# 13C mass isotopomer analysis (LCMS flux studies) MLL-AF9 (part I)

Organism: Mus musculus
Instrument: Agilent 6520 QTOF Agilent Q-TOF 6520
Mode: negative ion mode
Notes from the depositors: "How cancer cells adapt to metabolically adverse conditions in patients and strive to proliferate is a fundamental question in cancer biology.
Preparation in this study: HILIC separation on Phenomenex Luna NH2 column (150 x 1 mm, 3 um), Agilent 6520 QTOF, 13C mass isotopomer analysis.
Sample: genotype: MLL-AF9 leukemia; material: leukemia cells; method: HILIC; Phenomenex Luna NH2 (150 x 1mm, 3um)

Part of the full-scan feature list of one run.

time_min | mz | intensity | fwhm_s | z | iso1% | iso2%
0.16 | 271.101 | 2.5e3 | 10 | - | - | -
0.24 | 332.918 | 1.4e3 | 13 | - | - | -
0.31 | 330.080 | 1.5e3 | 6 | - | - | -
0.44 | 443.234 | 2.1e3 | 15 | - | - | -
0.44 | 730.570 | 1.3e3 | 7 | - | - | -
0.51 | 678.546 | 1.4e3 | 31 | - | - | -
0.56 | 331.098 | 1.6e3 | 52 | - | - | -
0.58 | 466.147 | 1.8e3 | 13 | - | - | -
0.61 | 516.153 | 1.4e3 | 33 | - | - | -
0.61 | 445.223 | 1.2e3 | 13 | - | - | -
0.64 | 666.299 | 1.7e3 | 66 | - | - | -
0.66 | 838.625 | 1.2e3 | 68 | - | - | -
0.69 | 336.895 | 1.3e3 | 43 | - | - | -
0.74 | 465.148 | 4.2e3 | 50 | - | - | -
0.76 | 754.562 | 1.4e3 | 23 | - | - | -
0.79 | 733.577 | 1.3e3 | 30 | - | - | -
0.83 | 261.056 | 1.4e3 | 9 | - | - | -
0.84 | 619.437 | 1.3e3 | 85 | - | - | -
0.91 | 388.134 | 1.3e3 | 9 | - | - | -
0.94 | 465.144 | 4.2e3 | 7 | - | - | -
0.98 | 699.499 | 2.0e3 | 53 | - | - | -
0.99 | 830.625 | 1.3e3 | 12 | - | - | -
1.03 | 329.094 | 1.6e3 | 7 | - | - | -
1.03 | 781.570 | 1.5e3 | 46 | - | - | -
1.08 | 276.930 | 1.5e3 | 59 | - | - | -
1.08 | 516.152 | 1.3e3 | 35 | - | - | -
1.08 | 678.545 | 1.3e3 | 21 | - | - | -
1.09 | 443.233 | 2.5e3 | 37 | - | - | -
1.14 | 792.584 | 1.7e3 | 14 | - | - | -
1.18 | 465.147 | 4.4e3 | 30 | 1 | 39 | -
1.19 | 805.986 | 4.0e3 | 6 | - | - | -
1.23 | 271.101 | 2.5e3 | 7 | - | - | -
1.23 | 674.497 | 2.0e3 | 77 | - | - | -
1.24 | 758.491 | 1.3e3 | 54 | - | - | -
1.26 | 445.229 | 1.3e3 | 40 | - | - | -
1.28 | 679.526 | 1.7e3 | 64 | - | - | -
1.29 | 249.030 | 4.6e3 | 14 | - | - | -
1.31 | 391.287 | 3.0e3 | 29 | - | - | -
1.33 | 754.558 | 1.4e3 | 17 | - | - | -
1.34 | 466.147 | 1.8e3 | 9 | - | - | -
1.34 | 782.581 | 1.5e3 | 11 | 1 | 43 | -
1.36 | 653.543 | 1.3e3 | 27 | - | - | -
1.38 | 261.054 | 1.5e3 | 20 | - | - | -
1.38 | 407.155 | 1.4e3 | 78 | - | - | -
1.39 | 271.099 | 2.6e3 | 16 | - | - | -
1.41 | 599.230 | 2.4e3 | 82 | - | - | -
1.41 | 703.529 | 1.9e3 | 29 | - | - | -
1.41 | 654.554 | 1.7e3 | 76 | - | - | -
1.41 | 401.048 | 1.5e3 | 13 | - | - | -
1.43 | 679.528 | 2.0e3 | 12 | - | - | -
1.43 | 793.575 | 1.5e3 | 59 | - | - | -
1.44 | 604.486 | 2.6e3 | 73 | - | - | -
1.44 | 198.953 | 1.4e3 | 43 | - | - | -
1.46 | 600.231 | 1.4e3 | 68 | - | - | -
1.46 | 525.139 | 1.3e3 | 18 | - | - | -
1.46 | 599.526 | 1.3e3 | 16 | - | - | -
1.48 | 792.579 | 2.5e3 | 38 | - | - | -
1.48 | 791.587 | 2.4e3 | 34 | - | - | -
1.48 | 860.637 | 1.9e3 | 10 | - | - | -
1.48 | 671.608 | 1.6e3 | 68 | - | - | -
1.48 | 842.620 | 1.5e3 | 25 | 1 | 62 | -
1.48 | 326.035 | 1.5e3 | 21 | - | - | -
1.48 | 523.106 | 1.3e3 | 12 | - | - | -
1.49 | 790.594 | 4.4e3 | 35 | - | - | -
1.49 | 677.539 | 2.6e3 | 45 | 1 | 59 | -
1.49 | 652.542 | 2.1e3 | 36 | 1 | 53 | -
1.49 | 672.589 | 1.5e3 | 57 | - | - | -
1.51 | 671.267 | 4.5e3 | 6 | - | - | -
1.51 | 673.267 | 2.1e3 | 4 | - | - | -
1.51 | 816.596 | 2.1e3 | 59 | - | - | -
1.51 | 794.559 | 1.6e3 | 61 | - | - | -
1.53 | 407.255 | 5.3e3 | 6 | - | - | -
1.53 | 409.262 | 3.6e3 | 5 | - | - | -
1.53 | 431.300 | 2.3e3 | 4 | - | - | -
1.56 | 329.092 | 4.4e3 | 11 | - | - | -
1.56 | 306.073 | 2.4e3 | 11 | - | - | -
1.56 | 431.174 | 2.3e3 | 9 | - | - | -
1.56 | 173.956 | 1.4e3 | 12 | - | - | -
1.56 | 466.144 | 1.3e3 | 11 | - | - | -
1.58 | 347.090 | 3.9e3 | 9 | 1 | 25 | 23
1.58 | 276.047 | 2.5e3 | 4 | - | - | -
1.58 | 261.056 | 1.9e3 | 36 | - | - | -
1.58 | 450.102 | 1.8e3 | 4 | - | - | -
1.59 | 274.051 | 5.7e3 | 9 | - | - | -
1.59 | 331.103 | 5.0e3 | 9 | - | - | -
1.59 | 257.923 | 3.4e3 | 10 | - | - | -
1.59 | 390.129 | 2.9e3 | 10 | - | - | -
1.59 | 330.081 | 2.7e3 | 9 | - | - | -
1.59 | 317.094 | 2.7e3 | 10 | - | - | -
1.59 | 288.066 | 2.4e3 | 11 | - | - | -
1.59 | 425.088 | 2.1e3 | 7 | - | - | -
1.59 | 119.031 | 1.7e3 | 8 | - | - | -
1.59 | 529.283 | 1.7e3 | 16 | - | - | -
1.59 | 502.245 | 1.7e3 | 7 | - | - | -
1.59 | 500.238 | 1.4e3 | 8 | - | - | -
1.59 | 488.257 | 1.3e3 | 7 | - | - | -
1.59 | 177.025 | 1.2e3 | 5 | - | - | -
1.61 | 389.123 | 3.0e3 | 11 | - | - | -
1.61 | 303.077 | 2.4e3 | 10 | - | - | -
1.61 | 260.920 | 2.2e3 | 10 | - | - | -
1.61 | 333.106 | 2.1e3 | 10 | - | - | -
1.61 | 316.062 | 2.0e3 | 10 | - | - | -
1.61 | 517.271 | 1.7e3 | 28 | - | - | -
1.61 | 270.938 | 1.6e3 | 9 | - | - | -
1.61 | 486.247 | 1.6e3 | 13 | - | - | -
1.61 | 489.268 | 1.6e3 | 10 | - | - | -
1.61 | 195.033 | 1.5e3 | 9 | - | - | -
1.63 | 312.907 | 5.1e3 | 11 | - | - | -
1.63 | 259.921 | 2.8e3 | 10 | - | - | -
1.63 | 372.133 | 2.4e3 | 9 | - | - | -
1.63 | 141.016 | 2.3e3 | 19 | - | - | -
1.63 | 161.841 | 2.0e3 | 9 | - | - | -
1.63 | 276.932 | 1.9e3 | 10 | - | - | -
1.63 | 304.066 | 1.8e3 | 8 | - | - | -
1.63 | 159.844 | 1.7e3 | 11 | - | - | -
1.63 | 155.911 | 1.7e3 | 5 | - | - | -
1.63 | 415.173 | 1.7e3 | 9 | - | - | -
1.63 | 531.276 | 1.6e3 | 12 | - | - | -
1.63 | 329.923 | 1.6e3 | 9 | - | - | -
1.63 | 488.264 | 1.4e3 | 8 | - | - | -
1.63 | 664.325 | 1.4e3 | 8 | - | - | -
1.63 | 195.811 | 1.4e3 | 16 | - | - | -
1.63 | 155.943 | 1.3e3 | 6 | - | - | -
1.63 | 319.091 | 1.3e3 | 10 | - | - | -
1.63 | 339.033 | 1.3e3 | 8 | - | - | -
1.63 | 311.908 | 1.3e3 | 9 | - | - | -
1.64 | 634.246 | 5.2e3 | 10 | - | - | -
1.64 | 132.886 | 5.0e3 | 6 | - | - | -
1.64 | 330.918 | 4.5e3 | 17 | 1 | 33 | 52
1.64 | 336.896 | 4.2e3 | 9 | 1 | 25 | -
1.64 | 146.866 | 4.1e3 | 7 | - | - | -
1.64 | 144.868 | 3.9e3 | 13 | - | - | -
1.64 | 233.923 | 3.7e3 | 9 | - | - | -
1.64 | 136.936 | 3.2e3 | 9 | - | - | -
1.64 | 314.906 | 2.9e3 | 8 | - | - | -
1.64 | 292.891 | 2.7e3 | 9 | - | - | -
1.64 | 201.023 | 2.5e3 | 13 | - | - | -
1.64 | 636.249 | 2.5e3 | 4 | - | - | -
1.64 | 214.914 | 2.3e3 | 8 | - | - | -
1.64 | 192.957 | 2.3e3 | 12 | - | - | -
1.64 | 129.893 | 2.0e3 | 5 | - | - | -
1.64 | 364.888 | 1.9e3 | 9 | - | - | -
1.64 | 313.908 | 1.9e3 | 8 | - | - | -
1.64 | 310.903 | 1.6e3 | 7 | - | - | -
1.64 | 374.144 | 1.5e3 | 6 | - | - | -
1.64 | 335.901 | 1.5e3 | 9 | - | - | -
1.64 | 209.933 | 1.5e3 | 12 | - | - | -
1.64 | 543.278 | 1.4e3 | 12 | - | - | -
1.64 | 196.902 | 1.4e3 | 10 | - | - | -
1.64 | 157.908 | 1.3e3 | 7 | - | - | -
1.64 | 164.835 | 1.2e3 | 9 | - | - | -
1.66 | 616.234 | 5.5e3 | 15 | 1 | 40 | 40
1.66 | 134.892 | 2.6e3 | 10 | - | - | -
1.66 | 162.838 | 2.5e3 | 11 | - | - | -
1.66 | 503.270 | 2.3e3 | 20 | - | - | -
1.66 | 201.025 | 2.3e3 | 7 | - | - | -
1.66 | 160.841 | 2.2e3 | 12 | - | - | -
1.66 | 670.223 | 2.0e3 | 8 | - | - | -
1.66 | 148.862 | 1.6e3 | 12 | - | - | -
1.68 | 197.806 | 2.0e3 | 14 | - | - | -
1.68 | 678.548 | 1.6e3 | 6 | - | - | -
1.69 | 778.572 | 1.9e3 | 4 | - | - | -
1.71 | 538.253 | 4.9e3 | 6 | - | - | -
1.71 | 489.276 | 1.8e3 | 7 | - | - | -
1.71 | 469.222 | 1.4e3 | 8 | - | - | -
1.73 | 617.243 | 1.9e3 | 9 | - | - | -
1.74 | 723.593 | 4.1e3 | 15 | 1 | 47 | -
1.74 | 471.253 | 3.3e3 | 10 | - | - | -
1.74 | 487.278 | 2.6e3 | 21 | - | - | -
1.74 | 496.253 | 1.7e3 | 6 | - | - | -
1.74 | 648.267 | 1.6e3 | 7 | - | - | -
1.74 | 684.240 | 1.6e3 | 4 | - | - | -
1.76 | 472.246 | 2.0e3 | 17 | - | - | -
1.76 | 695.559 | 1.7e3 | 10 | - | - | -
1.78 | 444.237 | 1.3e3 | 9 | - | - | -
1.79 | 529.292 | 2.2e3 | 8 | - | - | -
1.79 | 513.293 | 1.8e3 | 21 | - | - | -
1.79 | 363.231 | 1.5e3 | 13 | - | - | -
1.81 | 435.288 | 3.6e3 | 6 | - | - | -
1.81 | 374.248 | 2.5e3 | 5 | - | - | -
1.81 | 441.278 | 2.1e3 | 6 | - | - | -
1.81 | 517.278 | 2.0e3 | 14 | - | - | -
1.81 | 621.318 | 1.6e3 | 12 | - | - | -
1.81 | 531.297 | 1.3e3 | 7 | - | - | -
1.83 | 515.281 | 3.3e3 | 29 | - | - | -
1.83 | 470.281 | 2.3e3 | 7 | - | - | -
1.83 | 515.338 | 2.3e3 | 23 | - | - | -
1.83 | 957.976 | 2.2e3 | 11 | - | - | -
1.83 | 585.342 | 1.6e3 | 13 | - | - | -
1.83 | 437.140 | 1.4e3 | 37 | - | - | -
1.84 | 343.169 | 3.7e3 | 15 | - | - | -
1.84 | 519.110 | 3.6e3 | 17 | - | - | -
1.84 | 431.172 | 1.6e3 | 10 | - | - | -
1.84 | 609.290 | 1.6e3 | 16 | - | - | -
1.84 | 406.289 | 1.4e3 | 9 | - | - | -
1.84 | 207.069 | 1.4e3 | 13 | - | - | -
1.86 | 437.289 | 5.0e3 | 16 | 1 | 31 | 83
1.86 | 375.275 | 3.9e3 | 25 | - | - | -
1.86 | 387.273 | 3.7e3 | 16 | - | - | -
1.86 | 434.317 | 3.7e3 | 15 | - | - | -
1.86 | 423.302 | 3.4e3 | 9 | - | - | -
1.86 | 398.283 | 2.7e3 | 12 | - | - | -
1.86 | 297.242 | 2.4e3 | 12 | - | - | -
1.86 | 314.080 | 2.1e3 | 25 | - | - | -
1.86 | 361.257 | 2.0e3 | 13 | - | - | -
1.86 | 521.106 | 1.9e3 | 17 | - | - | -
1.86 | 412.260 | 1.6e3 | 8 | - | - | -
1.86 | 219.173 | 1.5e3 | 16 | - | - | -
1.86 | 796.165 | 1.3e3 | 24 | - | - | -
1.86 | 453.306 | 1.2e3 | 7 | - | - | -
1.86 | 289.215 | 1.2e3 | 14 | - | - | -
1.88 | 411.266 | 5.6e3 | 14 | - | - | -
1.88 | 410.265 | 4.9e3 | 19 | - | - | -
1.88 | 221.154 | 2.6e3 | 21 | - | - | -
1.88 | 719.152 | 2.4e3 | 19 | 1 | 69 | 84
1.88 | 333.228 | 1.9e3 | 17 | - | - | -
1.88 | 91.022 | 1.8e3 | 25 | - | - | -
1.88 | 554.339 | 1.5e3 | 17 | - | - | -
1.88 | 385.257 | 1.5e3 | 12 | - | - | -
1.88 | 608.292 | 1.4e3 | 19 | - | - | -
1.88 | 436.287 | 1.3e3 | 9 | - | - | -
1.88 | 299.257 | 1.3e3 | 11 | - | - | -
1.88 | 459.207 | 1.3e3 | 9 | - | - | -
1.88 | 443.236 | 1.3e3 | 11 | - | - | -
1.88 | 511.274 | 1.2e3 | 7 | - | - | -
1.89 | 778.576 | 4.3e3 | 17 | - | - | -
1.89 | 392.286 | 4.0e3 | 12 | - | - | -
1.89 | 463.325 | 3.4e3 | 17 | 1 | 47 | -
1.89 | 645.128 | 2.3e3 | 16 | 1 | 56 | 73
1.89 | 533.124 | 2.0e3 | 17 | - | - | -
1.89 | 371.278 | 1.9e3 | 12 | - | - | -
1.89 | 242.175 | 1.9e3 | 12 | - | - | -
1.89 | 429.314 | 1.6e3 | 10 | - | - | -
1.89 | 495.301 | 1.5e3 | 8 | - | - | -
1.89 | 520.113 | 1.4e3 | 17 | - | - | -
1.89 | 427.309 | 1.4e3 | 10 | - | - | -
1.89 | 277.057 | 1.3e3 | 12 | - | - | -
1.89 | 628.541 | 1.2e3 | 7 | - | - | -
1.91 | 818.489 | 4.8e3 | 16 | 1 | 61 | -
1.91 | 766.535 | 2.5e3 | 13 | 1 | 58 | -
1.91 | 724.986 | 1.8e3 | 13 | - | - | -
1.91 | 388.289 | 1.5e3 | 14 | - | - | -
1.91 | 793.569 | 1.5e3 | 12 | - | - | -
1.91 | 406.299 | 1.4e3 | 11 | - | - | -
1.91 | 517.346 | 1.3e3 | 6 | - | - | -
1.91 | 373.293 | 1.3e3 | 14 | - | - | -
1.93 | 776.561 | 4.6e3 | 14 | 1 | 62 | -
1.93 | 530.299 | 2.6e3 | 14 | - | - | -
1.93 | 61.018 | 2.6e3 | 23 | - | - | -
1.93 | 793.167 | 2.4e3 | 20 | 1 | 68 | 86
1.93 | 554.346 | 1.3e3 | 7 | - | - | -
1.94 | 768.553 | 4.7e3 | 15 | 1 | 47 | -
1.94 | 724.495 | 1.9e3 | 7 | 1 | 68 | -
1.94 | 170.028 | 1.5e3 | 16 | - | - | -
1.96 | 830.623 | 3.8e3 | 13 | 1 | 54 | 81
1.96 | 873.699 | 2.7e3 | 19 | - | - | -
1.96 | 779.575 | 2.0e3 | 19 | - | - | -
1.98 | 804.604 | 3.3e3 | 14 | 1 | 52 | -
1.98 | 461.354 | 3.1e3 | 10 | 1 | 41 | -
1.98 | 869.678 | 2.7e3 | 14 | - | - | -
1.98 | 729.421 | 2.6e3 | 12 | 1 | 53 | -
1.98 | 407.153 | 2.6e3 | 5 | - | - | -
1.98 | 336.326 | 2.3e3 | 13 | - | - | -
1.98 | 874.690 | 1.8e3 | 23 | - | - | -
1.98 | 401.318 | 1.8e3 | 20 | - | - | -
1.98 | 475.352 | 1.3e3 | 6 | - | - | -
1.99 | 426.356 | 5.9e3 | 14 | - | - | -
1.99 | 704.607 | 5.6e3 | 12 | - | - | -
1.99 | 533.395 | 4.4e3 | 10 | - | - | -
1.99 | 539.321 | 3.7e3 | 9 | 1 | 44 | -
1.99 | 600.517 | 3.4e3 | 18 | - | - | -
1.99 | 794.559 | 3.0e3 | 21 | - | - | -
1.99 | 311.295 | 2.7e3 | 10 | - | - | -
1.99 | 479.363 | 2.4e3 | 10 | - | - | -
1.99 | 871.695 | 2.4e3 | 17 | - | - | -
1.99 | 770.603 | 2.3e3 | 7 | - | - | -
1.99 | 765.398 | 2.2e3 | 19 | 1 | 72 | -
1.99 | 793.579 | 2.0e3 | 8 | - | - | -
2.01 | 675.521 | 5.3e3 | 9 | - | - | -
2.01 | 599.524 | 5.1e3 | 12 | - | - | -
2.01 | 780.572 | 4.1e3 | 19 | 1 | 49 | -
2.01 | 281.248 | 3.8e3 | 20 | - | - | -
2.01 | 798.629 | 3.7e3 | 7 | - | - | -
2.01 | 793.305 | 2.9e3 | 12 | - | - | -
2.01 | 754.582 | 2.7e3 | 4 | - | - | -
2.01 | 477.352 | 2.4e3 | 17 | - | - | -
2.01 | 794.304 | 2.4e3 | 9 | 1 | 51 | -
2.01 | 676.537 | 2.3e3 | 9 | - | - | -
2.01 | 756.582 | 2.3e3 | 16 | - | - | -
2.01 | 509.357 | 2.2e3 | 12 | 1 | 45 | 58
2.01 | 858.627 | 2.2e3 | 20 | 1 | 41 | -
2.01 | 717.596 | 2.1e3 | 19 | - | - | -
2.01 | 772.582 | 1.9e3 | 21 | 1 | 66 | -
2.03 | 782.641 | 5.4e3 | 10 | 1 | 53 | -
2.03 | 810.676 | 4.1e3 | 12 | 1 | 46 | -
2.03 | 575.447 | 2.5e3 | 5 | - | - | -
2.03 | 645.590 | 2.4e3 | 8 | - | - | -
2.03 | 870.695 | 2.3e3 | 8 | - | - | -
2.03 | 795.587 | 1.8e3 | 17 | - | - | -
2.03 | 865.656 | 1.6e3 | 14 | 1 | 74 | -
2.03 | 868.683 | 1.6e3 | 15 | - | - | -
2.03 | 574.491 | 1.6e3 | 23 | - | - | -
2.03 | 852.641 | 1.5e3 | 16 | - | - | -
2.03 | 872.667 | 1.4e3 | 15 | - | - | -
2.03 | 315.076 | 1.3e3 | 9 | - | - | -
2.04 | 652.527 | 5.9e3 | 9 | - | - | -
2.04 | 862.655 | 5.8e3 | 29 | 1 | 57 | 59
2.04 | 411.260 | 4.8e3 | 12 | 1 | 25 | -
2.04 | 796.567 | 4.7e3 | 20 | 1 | 48 | -
2.04 | 808.611 | 4.3e3 | 11 | 1 | 51 | -
2.04 | 826.658 | 2.6e3 | 11 | - | - | -
2.04 | 757.603 | 2.5e3 | 16 | 1 | 52 | 35
2.04 | 297.046 | 2.1e3 | 27 | - | - | -
2.04 | 816.609 | 2.0e3 | 30 | 1 | 60 | -
2.04 | 852.655 | 1.7e3 | 14 | - | - | -
2.04 | 860.639 | 1.7e3 | 25 | 1 | 73 | -
2.04 | 601.232 | 1.6e3 | 9 | - | - | -
2.04 | 515.424 | 1.6e3 | 22 | - | - | -
2.04 | 767.394 | 1.6e3 | 20 | - | - | -
2.04 | 665.296 | 1.6e3 | 16 | 1 | 65 | -
2.04 | 253.219 | 1.3e3 | 6 | - | - | -
2.06 | 646.611 | 5.6e3 | 22 | - | - | -
2.06 | 648.625 | 3.8e3 | 15 | 1 | 44 | -
2.06 | 599.367 | 3.5e3 | 21 | - | - | -
2.06 | 635.504 | 3.1e3 | 10 | 1 | 43 | -
2.06 | 143.106 | 2.5e3 | 115 | - | - | -
2.06 | 289.086 | 2.3e3 | 15 | - | - | -
2.06 | 483.349 | 1.6e3 | 16 | - | - | -
2.06 | 297.049 | 1.6e3 | 10 | - | - | -
2.06 | 523.358 | 1.5e3 | 11 | - | - | -
2.06 | 377.297 | 1.5e3 | 6 | - | - | -
2.06 | 618.493 | 1.5e3 | 7 | - | - | -
2.06 | 566.551 | 1.3e3 | 8 | - | - | -
2.08 | 149.009 | 3.0e3 | 27 | - | - | -
2.08 | 711.631 | 2.4e3 | 9 | - | - | -
2.08 | 373.306 | 1.9e3 | 11 | - | - | -
2.09 | 843.645 | 4.6e3 | 11 | - | - | -
2.09 | 694.647 | 4.1e3 | 11 | - | - | -
2.09 | 825.588 | 3.0e3 | 22 | - | - | -
2.09 | 851.669 | 2.8e3 | 13 | - | - | -
2.09 | 608.543 | 2.0e3 | 15 | - | - | -
2.09 | 770.593 | 1.3e3 | 4 | - | - | -
2.11 | 843.634 | 4.7e3 | 15 | - | - | -
2.11 | 600.371 | 1.6e3 | 19 | - | - | -
2.11 | 699.591 | 1.5e3 | 9 | - | - | -
2.13 | 634.518 | 3.5e3 | 20 | - | - | -
2.13 | 377.302 | 1.6e3 | 14 | - | - | -
2.13 | 483.358 | 1.4e3 | 8 | - | - | -
2.14 | 374.300 | 2.6e3 | 14 | - | - | -
2.14 | 380.265 | 1.6e3 | 14 | - | - | -
2.14 | 432.338 | 1.5e3 | 9 | - | - | -
2.16 | 372.303 | 5.5e3 | 16 | - | - | -
2.16 | 738.342 | 4.1e3 | 18 | - | - | -
2.16 | 709.631 | 4.0e3 | 5 | - | - | -
2.16 | 731.569 | 2.3e3 | 31 | 1 | 49 | -
2.16 | 739.541 | 1.6e3 | 7 | - | - | -
2.18 | 709.516 | 3.3e3 | 12 | - | - | -
2.18 | 716.599 | 2.4e3 | 12 | - | - | -
2.18 | 815.323 | 1.5e3 | 15 | - | - | -
2.18 | 460.369 | 1.3e3 | 12 | - | - | -
2.19 | 715.436 | 5.5e3 | 8 | 1 | 49 | 47
2.19 | 435.325 | 5.3e3 | 11 | 1 | 36 | -
2.19 | 659.200 | 1.3e3 | 26 | - | - | -
2.21 | 714.620 | 2.0e3 | 14 | - | - | -
2.21 | 211.131 | 1.8e3 | 11 | - | - | -
2.21 | 741.339 | 1.3e3 | 16 | - | - | -
2.23 | 699.607 | 1.3e3 | 5 | - | - | -
2.24 | 827.579 | 3.6e3 | 14 | 1 | 59 | -
2.24 | 673.600 | 2.7e3 | 11 | - | - | -
2.24 | 717.580 | 2.4e3 | 11 | 1 | 62 | -
2.24 | 737.552 | 2.2e3 | 10 | 1 | 61 | -
2.24 | 469.114 | 2.1e3 | 7 | - | - | -
2.24 | 1164.266 | 1.4e3 | 8 | - | - | -
2.26 | 397.094 | 4.5e3 | 6 | - | - | -
2.26 | 753.557 | 4.2e3 | 29 | 1 | 68 | -
2.26 | 711.602 | 3.6e3 | 10 | - | - | -
2.26 | 424.792 | 3.2e3 | 10 | - | - | -
2.26 | 674.578 | 2.6e3 | 13 | - | - | -
2.26 | 392.829 | 2.5e3 | 10 | - | - | -
2.26 | 1165.269 | 2.0e3 | 10 | 1 | 87 | -
2.26 | 736.581 | 1.9e3 | 19 | - | - | -
2.26 | 571.111 | 1.6e3 | 14 | - | - | -
2.26 | 747.386 | 1.6e3 | 11 | 1 | 70 | 78
2.26 | 519.127 | 1.5e3 | 8 | - | - | -
2.26 | 705.991 | 1.4e3 | 15 | - | - | -
2.28 | 737.340 | 5.7e3 | 19 | - | - | -
2.28 | 710.601 | 4.7e3 | 9 | - | - | -
2.28 | 739.338 | 4.6e3 | 18 | 1 | 53 | -
2.28 | 694.636 | 4.5e3 | 12 | 1 | 58 | 59
2.28 | 390.830 | 4.3e3 | 10 | - | - | -
2.28 | 693.607 | 4.1e3 | 8 | - | - | -
2.28 | 639.516 | 4.0e3 | 15 | - | - | -
2.28 | 617.502 | 4.0e3 | 10 | - | - | -
2.28 | 687.432 | 3.9e3 | 7 | - | - | -
2.28 | 805.990 | 3.8e3 | 13 | - | - | -
2.28 | 437.310 | 3.6e3 | 12 | - | - | -
2.28 | 388.833 | 3.6e3 | 13 | - | - | -
2.28 | 645.578 | 3.2e3 | 15 | - | - | -
2.28 | 575.119 | 3.1e3 | 8 | 1 | 38 | -
2.28 | 589.174 | 2.9e3 | 10 | 1 | 50 | -
